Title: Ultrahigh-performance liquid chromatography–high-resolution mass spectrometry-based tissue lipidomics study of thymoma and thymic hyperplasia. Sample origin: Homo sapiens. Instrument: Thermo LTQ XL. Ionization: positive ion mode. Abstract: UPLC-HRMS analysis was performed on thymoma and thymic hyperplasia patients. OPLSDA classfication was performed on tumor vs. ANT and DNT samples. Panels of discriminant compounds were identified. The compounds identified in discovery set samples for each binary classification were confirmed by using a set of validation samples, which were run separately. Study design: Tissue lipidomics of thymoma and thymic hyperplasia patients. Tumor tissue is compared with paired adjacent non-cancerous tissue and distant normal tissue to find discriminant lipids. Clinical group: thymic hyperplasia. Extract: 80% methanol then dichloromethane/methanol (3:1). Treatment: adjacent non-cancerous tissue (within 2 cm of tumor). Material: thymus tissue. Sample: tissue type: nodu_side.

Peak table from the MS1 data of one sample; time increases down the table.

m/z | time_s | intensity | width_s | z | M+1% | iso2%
398.248 | 83 | 9.3e3 | 7 | - | - | -
426.466 | 84 | 3.1e4 | 7 | - | - | -
558.423 | 84 | 1.8e4 | 7 | - | - | -
558.457 | 84 | 1.7e4 | 6 | - | - | -
950.635 | 84 | 8.6e3 | 7 | 1 | 69 | -
282.275 | 85 | 8.0e4 | 3 | - | - | -
409.331 | 85 | 7.0e4 | 5 | 1 | 21 | -
577.565 | 85 | 2.3e4 | 13 | 1 | 48 | -
198.309 | 85 | 1.5e4 | 5 | - | - | -
564.540 | 85 | 1.3e4 | 3 | - | - | -
426.357 | 85 | 1.2e4 | 6 | - | - | -
431.313 | 85 | 7.5e3 | 5 | - | - | -
456.404 | 86 | 2.9e4 | 11 | 1 | 26 | -
156.077 | 86 | 1.1e4 | 14 | - | - | -
558.457 | 86 | 1.0e4 | 5 | - | - | -
482.419 | 86 | 9.8e3 | 12 | - | - | -
476.409 | 87 | 7.2e3 | 6 | - | - | -
284.294 | 89 | 2.0e4 | 4 | - | - | -
566.386 | 89 | 1.1e4 | 9 | - | - | -
311.014 | 91 | 5.0e4 | 15 | - | - | -
744.431 | 91 | 2.8e4 | 7 | 1 | 43 | -
250.956 | 91 | 2.7e4 | 13 | - | - | -
113.107 | 91 | 1.9e4 | 15 | - | - | -
151.035 | 91 | 1.1e4 | 14 | - | - | -
681.492 | 91 | 7.9e3 | 8 | 2 | 82 | -
170.066 | 92 | 3.8e4 | 11 | - | - | -
103.123 | 92 | 1.7e4 | 10 | - | - | -
172.133 | 93 | 1.9e4 | 27 | - | - | -
659.480 | 93 | 8.0e3 | 7 | 2 | 69 | -
282.274 | 94 | 1.4e4 | 11 | - | - | -
621.629 | 95 | 1.3e4 | 4 | 1 | 48 | -
539.551 | 95 | 1.1e4 | 5 | 1 | 40 | -
500.466 | 96 | 1.6e4 | 9 | 1 | 28 | -
460.320 | 96 | 1.1e4 | 12 | - | - | -
627.560 | 97 | 1.6e4 | 6 | 1 | 35 | -
368.247 | 97 | 1.5e4 | 9 | - | - | -
589.566 | 97 | 1.3e4 | 9 | - | - | -
651.533 | 97 | 9.2e3 | 6 | - | - | -
1130.034 | 97 | 8.0e3 | 6 | - | - | -
306.277 | 98 | 7.6e4 | 6 | 1 | 11 | -
615.579 | 98 | 2.2e4 | 9 | 1 | 38 | -
677.548 | 98 | 1.7e4 | 7 | 1 | 41 | -
310.297 | 98 | 1.0e4 | 17 | - | - | -
919.800 | 98 | 1.0e4 | 7 | - | - | -
512.393 | 98 | 9.8e3 | 7 | 1 | 31 | -
935.397 | 98 | 7.6e3 | 6 | - | - | -
105.042 | 99 | 7.0e4 | 7 | - | - | -
647.644 | 99 | 4.9e4 | 18 | - | - | -
198.313 | 99 | 1.8e4 | 8 | - | - | -
695.622 | 99 | 1.8e4 | 8 | 1 | 40 | -
620.636 | 99 | 1.6e4 | 14 | - | - | -
1156.051 | 99 | 1.5e4 | 6 | 1 | 74 | -
934.881 | 99 | 1.5e4 | 4 | 2 | 110 | -
780.230 | 99 | 1.4e4 | 6 | 2 | 84 | -
947.890 | 99 | 1.3e4 | 6 | 2 | 102 | -
661.571 | 99 | 1.2e4 | 5 | 1 | 39 | -
948.405 | 99 | 1.1e4 | 5 | - | - | -
638.585 | 99 | 9.7e3 | 5 | 2 | 80 | -
971.877 | 99 | 9.6e3 | 8 | - | - | -
311.320 | 99 | 8.0e3 | 8 | - | - | -
960.841 | 99 | 7.8e3 | 8 | - | - | -
669.607 | 99 | 7.7e3 | 7 | - | - | -
970.874 | 99 | 7.4e3 | 5 | - | - | -
641.595 | 100 | 6.5e4 | 7 | 1 | 44 | 6
394.262 | 100 | 2.9e4 | 17 | - | - | -
679.591 | 100 | 2.3e4 | 9 | 1 | 50 | -
348.266 | 100 | 1.7e4 | 7 | 1 | 23 | -
703.565 | 100 | 1.4e4 | 9 | 1 | 52 | -
793.240 | 100 | 1.3e4 | 5 | 2 | 141 | -
986.851 | 100 | 1.2e4 | 6 | 1 | 68 | -
200.176 | 100 | 1.0e4 | 17 | - | - | -
971.832 | 100 | 1.0e4 | 7 | 1 | 88 | -
996.892 | 100 | 8.2e3 | 6 | - | - | -
687.586 | 100 | 7.4e3 | 7 | - | - | -
1012.867 | 100 | 7.3e3 | 9 | - | - | -
653.575 | 101 | 2.2e4 | 7 | 1 | 50 | -
1182.067 | 101 | 1.7e4 | 6 | 1 | 73 | 18
945.815 | 101 | 1.5e4 | 7 | 1 | 57 | -
486.336 | 101 | 1.5e4 | 21 | - | - | -
721.638 | 101 | 1.5e4 | 9 | 1 | 49 | -
593.570 | 101 | 1.3e4 | 10 | - | - | -
593.632 | 101 | 8.7e3 | 12 | - | - | -
316.319 | 101 | 8.5e3 | 6 | - | - | -
472.393 | 101 | 7.6e3 | 18 | - | - | -
429.392 | 101 | 7.5e3 | 5 | - | - | -
619.597 | 102 | 2.3e4 | 15 | 1 | 40 | -
648.647 | 102 | 1.8e4 | 21 | 1 | 27 | -
200.177 | 102 | 1.2e4 | 10 | - | - | -
500.387 | 102 | 7.5e3 | 19 | - | - | -
638.334 | 103 | 1.2e4 | 7 | 1 | 45 | -
456.368 | 106 | 6.3e4 | 6 | 1 | 15 | -
336.326 | 107 | 5.6e4 | 8 | 1 | 13 | -
645.628 | 107 | 2.8e4 | 9 | 1 | 48 | -
310.324 | 107 | 1.2e4 | 12 | - | - | -
975.863 | 108 | 1.4e4 | 8 | 1 | 53 | -
1001.879 | 109 | 3.0e4 | 8 | 1 | 70 | 20
738.580 | 109 | 8.9e3 | 9 | 1 | 49 | -
619.630 | 111 | 2.6e4 | 5 | - | - | -
372.293 | 111 | 1.3e4 | 7 | 1 | 17 | -
166.086 | 112 | 8.8e3 | 6 | - | - | -
200.179 | 112 | 8.5e3 | 7 | - | - | -
479.372 | 114 | 2.4e4 | 8 | 1 | 28 | -
368.425 | 116 | 3.6e4 | 9 | 1 | 15 | -
122.096 | 118 | 2.9e4 | 149 | - | - | -
932.624 | 118 | 1.1e4 | 8 | 1 | 71 | -
118.086 | 123 | 9.4e4 | 19 | 1 | 4 | -
198.308 | 123 | 8.0e3 | 16 | - | - | -
100.112 | 124 | 8.7e3 | 36 | - | - | -
934.640 | 126 | 3.0e4 | 10 | 1 | 58 | 18
121.122 | 128 | 8.6e4 | 12 | - | - | -
130.086 | 128 | 8.2e3 | 29 | - | - | -
583.384 | 129 | 9.3e3 | 10 | 1 | 41 | -
435.346 | 136 | 1.6e4 | 8 | - | - | -
586.467 | 136 | 1.2e4 | 11 | 1 | 37 | -
171.992 | 136 | 9.1e3 | 119 | - | - | -
259.966 | 136 | 7.2e3 | 98 | - | - | -
670.466 | 139 | 1.9e4 | 9 | 1 | 38 | -
642.435 | 139 | 1.6e4 | 9 | 1 | 36 | -
151.035 | 142 | 2.0e4 | 50 | - | - | -
125.986 | 144 | 5.0e4 | 49 | - | - | -
104.070 | 144 | 9.4e3 | 132 | - | - | -
457.435 | 145 | 8.1e3 | 25 | 1 | 39 | -
138.055 | 146 | 5.7e4 | 85 | - | - | -
238.144 | 146 | 3.2e4 | 197 | - | - | -
528.497 | 146 | 1.1e4 | 23 | 1 | 33 | -
516.424 | 149 | 7.8e3 | 11 | 1 | 31 | -
125.107 | 150 | 3.1e4 | 193 | - | - | -
123.055 | 151 | 5.0e4 | 300 | - | - | -
130.159 | 151 | 3.0e4 | 43 | - | - | -
436.341 | 151 | 2.2e4 | 35 | - | - | -
214.090 | 154 | 1.3e4 | 232 | - | - | -
621.628 | 156 | 3.3e4 | 10 | - | - | -
647.645 | 157 | 5.1e4 | 9 | 1 | 32 | 6
384.335 | 157 | 8.5e3 | 12 | - | - | -
360.323 | 159 | 1.2e4 | 8 | - | - | -
329.353 | 160 | 1.4e4 | 10 | - | - | -
622.631 | 160 | 1.1e4 | 13 | - | - | -
198.311 | 160 | 7.9e3 | 12 | - | - | -
398.345 | 161 | 4.9e4 | 7 | 1 | 15 | -
422.294 | 161 | 9.8e3 | 9 | 1 | 28 | -
338.332 | 163 | 1.0e4 | 13 | - | - | -
384.337 | 163 | 8.8e3 | 23 | - | - | -
383.399 | 164 | 1.5e4 | 31 | - | - | -
407.351 | 164 | 1.3e4 | 7 | 1 | 27 | -
198.314 | 164 | 8.1e3 | 21 | - | - | -
118.086 | 167 | 8.6e4 | 6 | - | - | -
184.170 | 167 | 2.1e4 | 202 | - | - | -
560.503 | 171 | 6.4e4 | 9 | 1 | 22 | -
125.986 | 171 | 4.4e4 | 40 | - | - | -
550.392 | 173 | 3.5e4 | 9 | 1 | 24 | -
184.073 | 182 | 3.6e4 | 65 | - | - | -
698.498 | 183 | 1.9e4 | 10 | 1 | 44 | 18
536.503 | 186 | 5.6e4 | 25 | 1 | 24 | 4
142.026 | 186 | 1.1e4 | 26 | - | - | -
415.357 | 187 | 3.0e4 | 9 | 1 | 18 | -
434.375 | 187 | 2.1e4 | 12 | 1 | 24 | -
433.366 | 187 | 1.0e4 | 11 | - | - | -
429.394 | 191 | 8.4e3 | 13 | - | - | -
184.073 | 195 | 4.2e4 | 63 | - | - | -
462.393 | 195 | 9.6e3 | 10 | 1 | 23 | -
138.055 | 196 | 6.0e4 | 45 | - | - | -
570.442 | 197 | 1.2e4 | 13 | 1 | 40 | -
121.122 | 202 | 8.4e4 | 7 | - | - | -
103.123 | 203 | 3.6e4 | 149 | - | - | -
111.091 | 204 | 3.0e4 | 203 | - | - | -
384.336 | 204 | 8.6e3 | 31 | - | - | -
429.415 | 209 | 8.2e3 | 8 | - | - | -
556.529 | 210 | 5.0e4 | 10 | 1 | 22 | 4
368.388 | 214 | 1.3e4 | 9 | 1 | 15 | -
109.076 | 214 | 9.1e3 | 92 | - | - | -
174.160 | 216 | 9.3e4 | 80 | - | - | -
198.311 | 220 | 7.9e3 | 5 | - | - | -
174.160 | 221 | 8.4e4 | 4 | - | - | -
429.416 | 223 | 7.3e3 | 27 | - | - | -
171.149 | 224 | 7.3e4 | 267 | - | - | -
187.126 | 226 | 1.5e4 | 190 | 1 | 10 | -
448.391 | 231 | 6.9e4 | 9 | 1 | 17 | -
492.440 | 232 | 2.4e4 | 10 | 1 | 20 | -
469.364 | 232 | 1.2e4 | 9 | 1 | 26 | -
447.382 | 233 | 1.5e4 | 6 | - | - | -
445.367 | 238 | 6.7e4 | 13 | 1 | 16 | -
451.377 | 238 | 1.5e4 | 8 | - | - | -
453.332 | 239 | 9.4e3 | 10 | 1 | 31 | -
304.300 | 243 | 3.2e4 | 204 | 1 | 16 | -
358.368 | 243 | 2.5e4 | 186 | - | - | -
384.334 | 244 | 9.8e3 | 51 | - | - | -
512.538 | 248 | 1.7e4 | 10 | 1 | 33 | -
512.467 | 248 | 1.5e4 | 10 | - | - | -
512.531 | 249 | 1.6e4 | 10 | 1 | 35 | -
512.475 | 249 | 1.2e4 | 11 | - | - | -
512.453 | 249 | 8.0e3 | 11 | - | - | -
128.127 | 251 | 7.9e3 | 10 | - | - | -
512.519 | 253 | 5.8e4 | 7 | 1 | 20 | -
512.523 | 253 | 3.8e4 | 8 | 1 | 31 | -
384.337 | 253 | 2.0e4 | 5 | 1 | 22 | -
515.511 | 253 | 2.0e4 | 9 | - | - | -
513.520 | 253 | 1.8e4 | 8 | - | - | -
384.356 | 253 | 1.6e4 | 56 | 1 | 23 | -
332.331 | 253 | 1.2e4 | 127 | - | - | -
429.417 | 253 | 1.2e4 | 18 | - | - | -
198.311 | 253 | 1.2e4 | 13 | - | - | -
429.391 | 253 | 9.7e3 | 19 | - | - | -
512.552 | 253 | 9.2e3 | 11 | - | - | -
429.393 | 262 | 8.1e3 | 24 | - | - | -
804.552 | 263 | 1.6e4 | 28 | 1 | 54 | -
512.490 | 263 | 1.5e4 | 8 | - | - | -
157.134 | 266 | 7.3e3 | 43 | - | - | -
726.529 | 271 | 1.7e4 | 8 | 1 | 43 | -
429.418 | 271 | 1.1e4 | 26 | 1 | 19 | -
144.102 | 271 | 8.2e3 | 34 | - | - | -
516.424 | 272 | 1.1e4 | 9 | 1 | 31 | -
544.456 | 272 | 8.7e3 | 8 | 1 | 32 | -
132.102 | 273 | 8.6e4 | 5 | - | - | -
384.338 | 274 | 1.7e4 | 22 | - | - | -
452.384 | 274 | 8.6e3 | 120 | - | - | -
402.349 | 274 | 8.5e3 | 9 | - | - | -
485.466 | 274 | 7.3e3 | 93 | - | - | -
854.568 | 276 | 2.2e4 | 10 | 1 | 49 | 18
436.342 | 278 | 4.3e4 | 58 | - | - | -
457.436 | 279 | 2.6e4 | 56 | - | - | -
198.310 | 279 | 8.4e3 | 19 | - | - | -
114.091 | 281 | 9.4e3 | 35 | - | - | -
628.585 | 281 | 7.1e3 | 8 | 1 | 35 | -
138.055 | 282 | 6.1e4 | 166 | - | - | -
368.425 | 283 | 8.7e3 | 38 | - | - | -
113.107 | 284 | 3.8e4 | 148 | - | - | -
437.344 | 284 | 9.0e3 | 42 | - | - | -
678.505 | 285 | 1.2e4 | 8 | 1 | 45 | -
429.420 | 287 | 9.9e3 | 27 | 1 | 28 | -
115.123 | 290 | 2.2e4 | 53 | - | - | -
584.561 | 292 | 4.3e4 | 8 | 1 | 29 | 8
526.518 | 292 | 1.6e4 | 7 | 1 | 44 | -
198.314 | 293 | 7.8e3 | 5 | - | - | -
788.542 | 294 | 1.2e4 | 9 | 1 | 36 | -
429.416 | 297 | 1.0e4 | 25 | - | - | -
900.558 | 298 | 1.9e4 | 11 | 1 | 55 | -
279.160 | 300 | 5.2e4 | 267 | - | - | -
429.391 | 300 | 1.1e4 | 9 | 1 | 23 | -
1170.746 | 302 | 3.1e4 | 5 | 1 | 66 | 16
431.411 | 302 | 2.2e4 | 83 | - | - | -
128.194 | 302 | 1.7e4 | 4 | - | - | -
116.143 | 303 | 4.9e4 | 147 | - | - | -
790.558 | 303 | 2.8e4 | 6 | 1 | 45 | -
926.575 | 303 | 7.1e3 | 7 | 1 | 31 | -
704.521 | 304 | 3.0e4 | 24 | - | - | -
804.552 | 304 | 2.9e4 | 8 | 1 | 47 | -
774.563 | 304 | 1.5e4 | 8 | 1 | 37 | -
230.175 | 304 | 9.0e3 | 40 | - | - | -
200.178 | 304 | 8.1e3 | 10 | - | - | -
675.675 | 305 | 6.8e4 | 5 | 1 | 31 | -
856.584 | 305 | 5.9e4 | 17 | 1 | 56 | -
754.537 | 305 | 5.5e4 | 8 | 1 | 39 | -
767.685 | 305 | 1.3e4 | 8 | - | - | -
273.254 | 305 | 1.0e4 | 25 | - | - | -
116.081 | 305 | 7.9e3 | 50 | - | - | -
384.323 | 305 | 7.9e3 | 14 | - | - | -
540.497 | 305 | 7.3e3 | 17 | - | - | -
412.378 | 306 | 2.3e4 | 24 | 1 | 30 | -
336.326 | 306 | 2.2e4 | 12 | 1 | 21 | -
672.539 | 306 | 1.2e4 | 6 | - | - | -
355.368 | 307 | 3.1e4 | 11 | 1 | 18 | -
244.191 | 308 | 9.3e3 | 31 | - | - | -
808.511 | 308 | 9.2e3 | 13 | 1 | 58 | -
792.552 | 308 | 8.2e3 | 12 | - | - | -
383.335 | 308 | 7.7e3 | 11 | - | - | -
356.940 | 308 | 7.4e3 | 13 | - | - | -
434.323 | 309 | 2.1e4 | 11 | 1 | 28 | -
265.008 | 309 | 2.0e4 | 10 | - | - | -
251.144 | 309 | 1.7e4 | 11 | - | - | -
223.149 | 309 | 1.6e4 | 8 | - | - | -
287.074 | 309 | 1.3e4 | 9 | - | - | -
428.388 | 309 | 1.2e4 | 9 | - | - | -
487.039 | 309 | 1.2e4 | 11 | - | - | -
356.316 | 309 | 1.0e4 | 24 | 1 | 29 | -
386.377 | 309 | 1.0e4 | 6 | - | - | -
858.590 | 309 | 7.8e3 | 17 | - | - | -
243.989 | 309 | 7.5e3 | 9 | - | - | -
422.303 | 310 | 7.8e4 | 11 | 1 | 18 | 5
170.066 | 310 | 5.8e4 | 252 | 1 | 10 | 16
231.971 | 310 | 3.7e4 | 7 | - | - | -
259.966 | 310 | 3.5e4 | 7 | - | - | -
384.357 | 310 | 2.8e4 | 15 | 1 | 28 | -
274.018 | 310 | 1.7e4 | 8 | - | - | -
205.075 | 310 | 9.7e3 | 19 | - | - | -
429.381 | 310 | 9.6e3 | 9 | - | - | -
428.336 | 310 | 7.5e3 | 26 | - | - | -
105.042 | 311 | 4.5e4 | 8 | - | - | -
382.332 | 311 | 3.4e4 | 12 | - | - | -
267.983 | 311 | 2.0e4 | 10 | - | - | -
360.324 | 311 | 1.9e4 | 9 | 1 | 28 | -
198.313 | 311 | 1.7e4 | 11 | - | - | -
409.017 | 311 | 1.5e4 | 10 | - | - | -
283.019 | 311 | 1.4e4 | 10 | - | - | -
356.352 | 311 | 1.4e4 | 31 | 1 | 23 | -
200.179 | 311 | 1.2e4 | 16 | - | - | -
384.935 | 311 | 1.1e4 | 12 | - | - | -
134.987 | 311 | 8.4e3 | 12 | - | - | -
416.364 | 312 | 3.7e4 | 9 | 1 | 20 | -
228.196 | 312 | 3.1e4 | 109 | - | - | -
338.331 | 312 | 1.3e4 | 10 | - | - | -
431.351 | 312 | 1.1e4 | 10 | 1 | 28 | -
834.527 | 312 | 9.2e3 | 8 | - | - | -
383.399 | 312 | 7.4e3 | 33 | - | - | -
705.525 | 313 | 1.3e4 | 19 | - | - | -
814.557 | 313 | 9.2e3 | 9 | 1 | 49 | -
788.522 | 314 | 6.9e4 | 10 | 1 | 48 | 11
677.559 | 314 | 2.9e4 | 13 | 1 | 43 | -
198.310 | 314 | 1.7e4 | 10 | - | - | -
806.494 | 314 | 9.0e3 | 16 | 1 | 66 | -
408.335 | 314 | 8.7e3 | 13 | - | - | -
201.645 | 315 | 8.6e3 | 9 | - | - | -
828.550 | 315 | 7.4e3 | 9 | - | - | -
436.341 | 316 | 3.6e4 | 52 | - | - | -
200.177 | 316 | 1.1e4 | 6 | - | - | -
746.512 | 316 | 8.0e3 | 27 | 1 | 76 | -
280.163 | 316 | 7.2e3 | 9 | - | - | -
806.545 | 317 | 2.2e4 | 13 | 1 | 76 | -
324.217 | 317 | 1.0e4 | 32 | - | - | -
781.584 | 317 | 8.1e3 | 7 | - | - | -
429.365 | 317 | 8.1e3 | 7 | - | - | -
132.102 | 318 | 9.2e4 | 101 | - | - | -
273.254 | 318 | 1.4e4 | 43 | - | - | -
113.107 | 319 | 3.5e4 | 53 | - | - | -
554.514 | 319 | 7.9e3 | 8 | - | - | -
762.506 | 319 | 7.7e3 | 7 | 1 | 47 | -
881.513 | 319 | 7.3e3 | 8 | 1 | 48 | -
783.561 | 320 | 1.6e4 | 9 | - | - | -
338.335 | 320 | 9.8e3 | 11 | - | - | -
689.582 | 320 | 8.1e3 | 12 | - | - | -
840.573 | 321 | 9.3e3 | 13 | 1 | 46 | -
780.517 | 321 | 8.6e3 | 7 | 1 | 50 | -
116.143 | 322 | 4.9e4 | 54 | - | - | -
437.345 | 322 | 1.1e4 | 17 | - | - | -
785.589 | 322 | 8.2e3 | 6 | - | - | -
125.107 | 323 | 2.3e4 | 43 | - | - | -
130.159 | 323 | 2.2e4 | 19 | - | - | -
429.363 | 323 | 1.0e4 | 22 | - | - | -
816.573 | 323 | 9.6e3 | 11 | 1 | 51 | -
721.584 | 325 | 4.5e4 | 9 | 1 | 30 | 10
692.521 | 325 | 2.0e4 | 10 | 1 | 35 | -
100.288 | 326 | 2.6e4 | 9 | - | - | -
806.546 | 326 | 1.3e4 | 9 | - | - | -
120.044 | 326 | 9.5e3 | 11 | - | - | -
384.372 | 326 | 7.4e3 | 31 | - | - | -
384.336 | 327 | 2.2e4 | 16 | - | - | -
200.179 | 327 | 1.1e4 | 12 | - | - | -
384.331 | 327 | 9.3e3 | 13 | - | - | -
756.579 | 328 | 1.1e4 | 17 | - | - | -
114.066 | 329 | 1.8e4 | 89 | - | - | -
783.604 | 329 | 1.1e4 | 11 | - | - | -
230.175 | 329 | 1.0e4 | 33 | - | - | -
466.533 | 329 | 8.5e3 | 9 | - | - | -
115.123 | 330 | 1.9e4 | 40 | - | - | -
814.537 | 330 | 8.9e3 | 11 | 1 | 40 | -
764.556 | 331 | 1.3e4 | 12 | - | - | -
783.551 | 331 | 1.0e4 | 13 | - | - | -
882.599 | 332 | 2.1e4 | 10 | 1 | 58 | -
198.314 | 332 | 1.6e4 | 7 | - | - | -
384.333 | 332 | 1.3e4 | 4 | - | - | -
338.334 | 333 | 8.8e3 | 12 | - | - | -
782.505 | 333 | 8.5e3 | 11 | - | - | -
782.602 | 334 | 2.2e4 | 14 | 1 | 30 | -
718.537 | 334 | 1.3e4 | 23 | 1 | 47 | -
782.608 | 334 | 1.3e4 | 14 | 1 | 49 | -
756.523 | 334 | 1.3e4 | 12 | 1 | 46 | -
784.510 | 334 | 1.2e4 | 18 | 1 | 58 | -
715.573 | 334 | 1.1e4 | 12 | 1 | 44 | -
756.584 | 334 | 1.1e4 | 8 | - | - | -
852.559 | 335 | 8.8e4 | 10 | 1 | 35 | 12
768.554 | 336 | 9.3e4 | 10 | 1 | 31 | 8
198.309 | 336 | 1.6e4 | 14 | - | - | -
928.589 | 337 | 2.8e4 | 11 | 1 | 52 | -
810.526 | 337 | 2.6e4 | 20 | 1 | 49 | 12
485.466 | 337 | 8.3e3 | 27 | - | - | -
540.556 | 338 | 2.9e4 | 10 | 1 | 18 | 17
200.177 | 338 | 1.2e4 | 9 | - | - | -
541.559 | 338 | 8.9e3 | 10 | - | - | -
756.591 | 338 | 7.3e3 | 22 | - | - | -
652.448 | 338 | 3.4e4 | 9 | 1 | 38 | -
566.549 | 338 | 2.3e4 | 10 | 1 | 36 | -
788.540 | 338 | 1.7e4 | 9 | 1 | 46 | -
242.175 | 338 | 8.3e3 | 18 | - | - | -
429.390 | 338 | 8.2e3 | 27 | - | - | -
540.490 | 338 | 7.3e3 | 6 | - | - | -
540.571 | 339 | 1.4e4 | 5 | - | - | -
814.555 | 339 | 8.3e3 | 13 | 1 | 48 | -
384.371 | 339 | 7.3e3 | 61 | - | - | -
624.417 | 340 | 3.6e4 | 9 | 1 | 35 | -
452.384 | 340 | 8.5e3 | 37 | - | - | -
738.506 | 341 | 4.6e4 | 10 | 1 | 39 | -
794.568 | 341 | 2.5e4 | 12 | 1 | 50 | 13
384.336 | 341 | 1.6e4 | 17 | - | - | -
338.326 | 341 | 8.9e3 | 22 | - | - | -
630.508 | 342 | 1.2e4 | 7 | - | - | -
836.542 | 344 | 9.0e3 | 18 | - | - | -
494.492 | 345 | 9.8e3 | 8 | 1 | 27 | -
200.181 | 345 | 9.5e3 | 8 | - | - | -
586.438 | 346 | 8.0e4 | 7 | 1 | 26 | -
1192.801 | 346 | 4.0e4 | 9 | 1 | 76 | 33
603.463 | 346 | 1.7e4 | 9 | 1 | 36 | -
